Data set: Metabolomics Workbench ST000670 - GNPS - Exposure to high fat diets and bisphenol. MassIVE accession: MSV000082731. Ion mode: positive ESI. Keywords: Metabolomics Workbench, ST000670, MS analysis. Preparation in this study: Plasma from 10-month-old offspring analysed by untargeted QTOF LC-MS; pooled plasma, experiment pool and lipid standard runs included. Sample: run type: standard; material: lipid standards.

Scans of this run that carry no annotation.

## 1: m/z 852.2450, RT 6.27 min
355.0692 3076 | 357.0701 1687 | 371.0992 2098 | 373.0924 1871 | 447.1130 1301 | 579.5358 2227 | 790.4949 2205 | 817.2104 1851 | 850.2538 5547 | 852.2466 10000

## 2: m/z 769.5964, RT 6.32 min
579.5339 1677 | 580.5357 10000 | 752.5505 1063

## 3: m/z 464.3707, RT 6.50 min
59.0609 484 | 74.0976 5278 | 102.1346 363 | 149.0220 1779 | 171.1371 3223 | 194.1179 301 | 419.3195 1142 | 431.0969 1046 | 447.1083 760 | 464.3731 10000

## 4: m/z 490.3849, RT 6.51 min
83.0865 219 | 100.1117 3411 | 371.2433 827 | 478.3010 228 | 478.3857 10000 | 478.4236 640 | 490.3885 5918

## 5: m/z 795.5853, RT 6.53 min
579.5330 10000 | 778.5543 1775 | 795.5853 1058

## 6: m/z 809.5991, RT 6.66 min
506.4887 203 | 579.5325 10000 | 722.4758 1142 | 792.5723 1998 | 809.5989 1733

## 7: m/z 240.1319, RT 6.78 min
84.0807 598 | 85.0410 2023 | 127.0859 10000 | 149.0222 869 | 156.0769 395 | 195.1212 621 | 198.0817 417 | 198.1233 528 | 223.1195 767 | 240.1339 9902

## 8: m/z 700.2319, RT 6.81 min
299.0614 1952 | 355.0690 5439 | 371.1002 5508 | 445.1175 2122 | 517.4597 3347 | 563.4659 5747 | 580.4911 3931 | 580.5369 2590 | 593.1560 6553 | 700.2322 10000

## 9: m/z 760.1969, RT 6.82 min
184.0728 1521 | 299.0605 1960 | 355.0692 5688 | 371.1000 5454 | 429.0897 1949 | 445.1166 1603 | 593.1553 3010 | 700.2302 4121 | 700.4947 3855 | 760.1987 10000

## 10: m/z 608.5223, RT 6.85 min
253.2545 312 | 449.3323 204 | 579.3949 537 | 579.5355 10000 | 591.3651 308 | 608.5261 7241

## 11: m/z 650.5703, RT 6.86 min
88.1130 2469 | 465.3315 327 | 570.4564 201 | 579.5287 190 | 608.5187 358 | 608.5447 219 | 608.5746 135 | 621.3640 475 | 621.5166 2278 | 650.5709 10000

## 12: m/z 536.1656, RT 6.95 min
149.0442 510 | 167.0546 742 | 281.0501 862 | 299.0613 7729 | 344.9764 1221 | 359.0281 985 | 415.0361 2001 | 503.1067 2891 | 519.1379 2279 | 536.1642 10000

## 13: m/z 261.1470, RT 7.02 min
98.9751 4606 | 116.9863 2565 | 140.0003 2940 | 149.0231 10000 | 158.0117 2982 | 159.0155 9259 | 176.0263 1798 | 178.0611 2713 | 201.0457 1441 | 219.0762 2507

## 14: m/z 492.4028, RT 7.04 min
60.0836 434 | 102.1280 10000 | 251.0452 370 | 307.1101 980 | 325.2133 388 | 363.1707 1807 | 413.2659 1709 | 419.2354 723 | 475.2965 1395 | 492.4020 4102

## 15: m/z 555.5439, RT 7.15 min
252.2670 792 | 264.2684 9175 | 265.2711 3433 | 266.2743 2544 | 267.2772 795 | 282.2785 1109 | 519.5247 762 | 534.5231 3665 | 537.5311 10000 | 555.5443 1865

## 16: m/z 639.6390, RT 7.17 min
88.1127 4512 | 252.2682 150 | 264.2679 1732 | 282.2803 237 | 504.5146 135 | 516.5124 322 | 534.5222 4072 | 552.5331 1718 | 558.5419 2603 | 639.6369 10000

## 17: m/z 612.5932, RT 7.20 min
59.0626 2056 | 60.0655 342 | 264.2670 1129 | 265.2703 1077 | 517.5153 441 | 534.5204 476 | 535.5256 4248 | 536.5316 369 | 553.5339 1410 | 612.5917 10000

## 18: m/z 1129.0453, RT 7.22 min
574.5153 2202 | 575.5195 3848 | 576.5224 3799 | 577.5254 1357 | 1129.0519 10000

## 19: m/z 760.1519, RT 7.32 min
184.0745 858 | 463.2159 1229 | 492.3439 3674 | 573.4630 2744 | 579.5327 10000 | 628.2661 1770 | 653.1213 1014 | 671.3071 1219 | 715.4637 1469 | 758.5015 1368

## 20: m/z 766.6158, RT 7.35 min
184.0739 6836 | 185.0766 467 | 186.0776 532 | 510.3508 249 | 579.5311 236 | 580.5378 606 | 581.5411 300 | 721.5573 535 | 762.5991 6729 | 766.6110 10000

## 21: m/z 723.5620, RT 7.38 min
579.5322 209 | 580.5375 2343 | 581.5399 2124 | 582.5439 10000 | 723.5612 8735

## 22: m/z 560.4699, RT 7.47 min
143.0183 121 | 170.1260 158 | 391.2836 377 | 436.3372 164 | 478.3500 327 | 478.3885 3289 | 525.4926 231 | 542.4117 104 | 543.4126 1315 | 560.4706 10000

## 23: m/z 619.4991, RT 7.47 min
59.0628 480 | 88.1110 208 | 284.2662 224 | 478.3826 766 | 537.3939 452 | 543.4106 1571 | 560.4240 546 | 560.4703 10000 | 560.5461 588 | 619.5029 2339

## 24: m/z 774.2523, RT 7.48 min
184.0730 3733 | 355.0688 3359 | 371.0996 3496 | 429.0888 1962 | 445.1188 2487 | 725.5086 2581 | 762.5984 8994 | 763.6054 10000 | 764.5166 2379 | 774.2465 8472

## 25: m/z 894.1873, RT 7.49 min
579.5324 873 | 594.9337 381 | 601.5175 1562 | 683.0095 691 | 725.5092 2251 | 771.0777 1318 | 784.5822 10000 | 787.1085 1016 | 877.1572 1238 | 894.1848 2252

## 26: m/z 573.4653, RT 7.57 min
59.0627 1404 | 413.2729 207 | 537.3943 10000 | 556.4232 444 | 573.4656 2549

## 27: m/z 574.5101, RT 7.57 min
59.0623 362 | 59.0715 117 | 413.2728 52 | 455.3363 66 | 537.3970 964 | 538.4966 60 | 539.4820 72 | 556.4288 207 | 557.4310 199 | 574.5154 10000

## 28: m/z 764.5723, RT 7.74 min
102.1284 2215 | 184.0733 4429 | 185.0762 659 | 186.0774 286 | 579.5356 7225 | 663.4525 466 | 762.6000 10000

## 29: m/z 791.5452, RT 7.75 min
87.0565 231 | 129.1027 1411 | 184.0725 732 | 579.5357 2440 | 764.5930 10000 | 791.5496 2922

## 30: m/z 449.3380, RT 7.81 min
59.0621 3499 | 301.1398 579 | 391.2817 269 | 413.2659 10000 | 449.3426 1990

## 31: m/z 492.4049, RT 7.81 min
102.1279 10000 | 301.1470 592 | 307.1129 403 | 363.1727 493 | 413.2677 5884 | 419.2387 648 | 449.2571 244 | 449.3375 2434 | 475.2956 878 | 492.4028 3042

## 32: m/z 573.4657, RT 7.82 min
59.0627 3887 | 413.2661 7954 | 419.2410 2598 | 449.3426 3545 | 475.2937 3142 | 492.2971 1791 | 492.3362 1536 | 492.4064 2285 | 556.4277 8179 | 573.4583 10000

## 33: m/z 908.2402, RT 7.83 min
355.0707 630 | 371.1010 598 | 445.1200 531 | 609.5693 586 | 697.0533 980 | 750.5573 10000 | 785.1313 2318 | 801.1599 3013 | 891.2012 610 | 908.2368 7544

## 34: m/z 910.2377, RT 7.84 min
355.0683 1067 | 697.0637 1157 | 750.5582 1658 | 785.1290 2556 | 787.1284 2747 | 801.1586 2383 | 803.1562 3308 | 893.2095 1194 | 908.2324 5840 | 910.2363 10000

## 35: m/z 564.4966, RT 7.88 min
221.1169 349 | 277.1766 411 | 361.1858 1283 | 463.4150 576 | 519.4783 3320 | 529.4599 757 | 537.3943 10000 | 547.3862 1310 | 547.4736 2417 | 564.5001 3374

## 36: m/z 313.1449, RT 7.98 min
84.0836 270 | 88.1120 230 | 91.0548 6611 | 142.0877 439 | 149.0233 10000 | 167.0834 381 | 205.0841 1247 | 226.9881 222 | 295.1994 421 | 307.9548 516

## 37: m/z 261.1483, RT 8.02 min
98.9763 10000 | 99.9796 3293 | 116.9853 3560 | 135.9995 3234 | 140.0009 3485 | 159.0159 4809 | 178.0470 3699 | 195.0177 7259 | 196.0204 6794 | 219.0932 4105

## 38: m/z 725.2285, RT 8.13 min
59.0624 2050 | 335.1268 105 | 712.2322 3430 | 722.9012 79 | 725.2277 10000

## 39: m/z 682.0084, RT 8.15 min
495.2588 848 | 496.2782 606 | 497.2840 789 | 552.3334 2334 | 553.3425 1279 | 608.3986 1644 | 609.3961 2954 | 664.4548 5820 | 665.4593 10000 | 665.5034 2527

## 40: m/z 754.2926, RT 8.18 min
88.1128 1552 | 361.0281 438 | 362.0263 370 | 431.0853 270 | 432.0875 488 | 433.0855 270 | 434.0853 375 | 689.2014 10000 | 689.5461 269 | 754.2825 3364

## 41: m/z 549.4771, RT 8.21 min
107.0499 1262 | 149.0599 4316 | 150.0629 1322 | 167.0703 2196 | 168.0734 722 | 419.3528 2886 | 420.3566 8096 | 475.4153 1746 | 476.4192 10000 | 532.4811 1656

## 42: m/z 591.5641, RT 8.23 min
59.0620 2246 | 60.0653 265 | 60.0826 848 | 149.0587 662 | 167.0706 368 | 200.2356 506 | 419.3533 1197 | 475.4140 1175 | 531.4801 635 | 589.5311 10000

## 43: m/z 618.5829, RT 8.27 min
88.0764 880 | 88.1126 1227 | 576.5345 10000

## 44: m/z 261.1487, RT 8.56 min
98.9752 10000 | 99.9803 4491 | 116.9863 4241 | 140.0049 4048 | 177.0412 4270 | 178.0062 3804 | 178.0444 4185 | 195.0165 3585 | 200.0733 3528 | 238.0988 3520

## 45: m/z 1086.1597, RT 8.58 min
537.3931 1608 | 742.9783 464 | 802.9404 406 | 876.9609 974 | 891.0095 536 | 965.0319 2883 | 1053.1010 4365 | 1069.1321 3401 | 1071.1093 385 | 1086.1605 10000

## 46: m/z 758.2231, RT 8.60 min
221.0846 864 | 281.0518 2751 | 299.0626 2646 | 341.0188 1337 | 355.0710 2029 | 359.0293 1250 | 415.0379 1812 | 429.0893 3213 | 503.1078 4456 | 758.2199 10000

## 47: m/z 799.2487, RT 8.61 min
59.0629 1171 | 786.2535 1793 | 799.2489 10000

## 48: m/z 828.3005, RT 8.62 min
88.1130 3140 | 786.2554 312 | 799.2483 10000 | 828.2974 6353

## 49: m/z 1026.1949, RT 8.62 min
683.0063 217 | 728.9224 349 | 742.9739 477 | 816.9933 1037 | 828.3004 233 | 831.0453 395 | 905.0641 2418 | 993.1360 2942 | 1009.1663 881 | 1026.1931 10000

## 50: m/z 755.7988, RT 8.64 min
365.1358 10000 | 454.3665 1690 | 580.5388 3438 | 651.8351 1889 | 658.5034 2983 | 695.5399 2929 | 695.5770 7531 | 697.5767 2653 | 720.5635 2270 | 738.6226 1149

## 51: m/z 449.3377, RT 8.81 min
59.0621 10000 | 449.3388 9263

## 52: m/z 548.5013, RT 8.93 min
107.0500 502 | 149.0588 2488 | 163.1105 523 | 167.0696 1244 | 419.3510 4329 | 468.3862 604 | 475.4106 4983 | 531.4728 657 | 537.3915 10000 | 548.5007 4404

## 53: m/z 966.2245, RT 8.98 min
239.0947 487 | 607.5641 694 | 668.9540 587 | 683.0056 618 | 757.0265 810 | 771.0772 438 | 845.0969 1703 | 933.1678 3230 | 949.1996 1853 | 966.2261 10000

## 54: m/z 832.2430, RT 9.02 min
221.0844 591 | 239.0948 407 | 281.0514 864 | 299.0623 1039 | 355.0698 4373 | 415.0365 663 | 429.0886 1002 | 503.1074 989 | 577.1256 486 | 832.2367 10000

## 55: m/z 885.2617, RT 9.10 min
69.0463 676 | 71.0623 754 | 413.2581 206 | 825.4544 747 | 837.2454 500 | 863.2705 10000 | 863.5965 1152 | 863.6854 304 | 885.2573 9585

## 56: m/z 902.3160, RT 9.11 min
88.0764 155 | 88.1129 2566 | 863.2688 692 | 885.2537 3672 | 885.4067 117 | 885.6077 163 | 885.6596 163 | 885.7178 1676 | 885.7991 187 | 902.3166 10000

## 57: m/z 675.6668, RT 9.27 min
360.3502 5605 | 640.6247 10000 | 641.6932 2036 | 642.1055 1027 | 642.2744 2482 | 642.4728 1992 | 642.6632 1589 | 642.8728 1036 | 658.6373 766 | 675.6622 1062

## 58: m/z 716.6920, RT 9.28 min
59.0623 3860 | 640.6271 265 | 680.6183 2922 | 703.6939 10000 | 716.6915 5933

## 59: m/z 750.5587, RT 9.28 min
88.1118 550 | 640.6245 521 | 680.6206 3396 | 703.6964 8652 | 716.6033 262 | 716.6912 10000 | 750.5587 7192

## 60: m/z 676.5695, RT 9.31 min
360.3519 2729 | 361.3557 2708 | 639.6194 616 | 640.6281 1218 | 641.6288 10000 | 642.6910 709 | 643.2832 1168 | 643.4808 712 | 643.6697 432 | 659.6418 597
